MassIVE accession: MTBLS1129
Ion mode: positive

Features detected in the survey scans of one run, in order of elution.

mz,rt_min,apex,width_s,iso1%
377.050,1.91,2.6e3,3,-
336.023,1.91,2.3e3,2,-
572.136,1.91,2.0e3,2,-
393.030,1.91,2.5e3,3,-
427.133,1.92,3.8e3,2,-
992.796,1.92,2.6e3,4,28
320.512,1.92,2.4e3,2,-
290.085,1.92,2.1e3,7,-
495.164,1.93,2.4e3,2,-
336.071,1.94,5.3e3,2,-
258.130,1.94,3.7e3,17,-
188.057,1.94,2.7e3,22,-
244.165,1.94,2.3e3,3,-
357.250,1.94,2.0e3,3,-
236.073,1.94,8.2e3,7,-
272.933,1.95,6.1e3,8,-
271.916,1.95,3.3e3,3,-
236.989,1.95,3.2e3,2,-
116.052,1.95,1.9e3,16,-
364.705,1.96,3.7e3,2,39
236.986,1.96,3.0e3,3,-
386.688,1.96,2.9e3,2,39
216.089,1.96,2.3e3,3,-
239.966,1.96,6.5e3,3,-
240.102,1.96,6.2e3,2,-
262.083,1.96,3.9e3,2,-
186.034,1.96,2.3e3,23,-
236.070,1.97,7.3e3,2,-
342.166,1.97,4.6e3,2,20
263.593,1.97,3.5e3,3,-
271.913,1.97,3.5e3,3,-
173.078,1.97,2.5e3,3,-
355.937,1.97,2.3e3,2,-
488.234,1.97,1.2e4,2,22
306.542,1.97,1.9e3,2,-
305.086,1.98,2.9e3,2,19
216.083,1.98,2.6e3,4,-
256.174,1.98,2.5e3,2,-
256.954,1.98,1.9e3,3,-
509.220,1.99,6.4e3,2,41
520.210,1.99,3.6e3,2,52
241.999,1.99,2.8e3,6,-
186.037,1.99,2.6e3,2,-
350.702,1.99,2.1e3,2,35
487.239,1.99,3.7e3,2,48
257.979,2.00,1.3e4,3,-
146.976,2.00,2.1e3,5,-
221.092,2.01,4.8e3,3,-
546.804,2.01,2.0e3,2,-
260.925,2.01,1.9e3,11,-
364.875,2.01,7.9e3,2,61
112.006,2.01,2.1e3,86,-
198.940,2.02,1.3e4,2,-
318.878,2.02,9.9e3,1,-
280.099,2.02,8.2e3,2,-
77.039,2.02,7.4e3,1,-
100.113,2.02,7.2e3,1,-
188.917,2.02,6.1e3,2,-
101.950,2.02,3.5e3,18,-
464.809,2.02,3.1e3,2,-
132.903,2.02,2.9e3,209,-
149.953,2.02,2.4e3,2,-
461.808,2.02,2.2e3,1,-
249.918,2.02,1.9e3,7,-
239.966,2.02,8.0e3,3,-
272.936,2.02,7.5e3,5,-
256.951,2.02,2.3e3,7,-
357.081,2.03,2.6e3,4,-
407.688,2.04,4.9e3,2,-
275.983,2.04,3.1e3,7,-
216.089,2.04,2.5e3,2,-
239.969,2.05,7.4e3,3,-
204.045,2.05,3.3e3,52,-
258.130,2.05,3.1e3,9,-
426.661,2.05,2.2e3,2,-
274.965,2.05,5.2e3,79,-
472.239,2.06,3.6e3,2,28
247.128,2.06,3.3e3,2,-
216.083,2.06,2.3e3,5,-
189.052,2.06,1.9e3,19,-
236.073,2.07,6.4e3,3,-
295.127,2.07,2.8e3,2,-
420.902,2.08,2.0e3,87,-
360.200,2.08,2.3e3,2,-
263.928,2.09,3.1e3,9,-
259.974,2.09,2.2e3,8,-
307.936,2.09,2.0e3,3,-
279.907,2.09,2.0e3,40,-
298.043,2.10,4.5e3,10,-
247.952,2.10,1.9e3,18,-
245.917,2.10,1.9e3,6,-
218.974,2.10,3.4e3,7,-
481.248,2.11,2.1e3,3,-
195.121,2.11,6.1e3,2,-
233.077,2.11,4.4e3,2,-
201.131,2.11,3.3e3,2,-
275.987,2.11,2.9e3,3,-
241.995,2.12,3.1e3,10,-
357.076,2.12,2.3e3,10,-
339.068,2.12,2.5e3,79,-
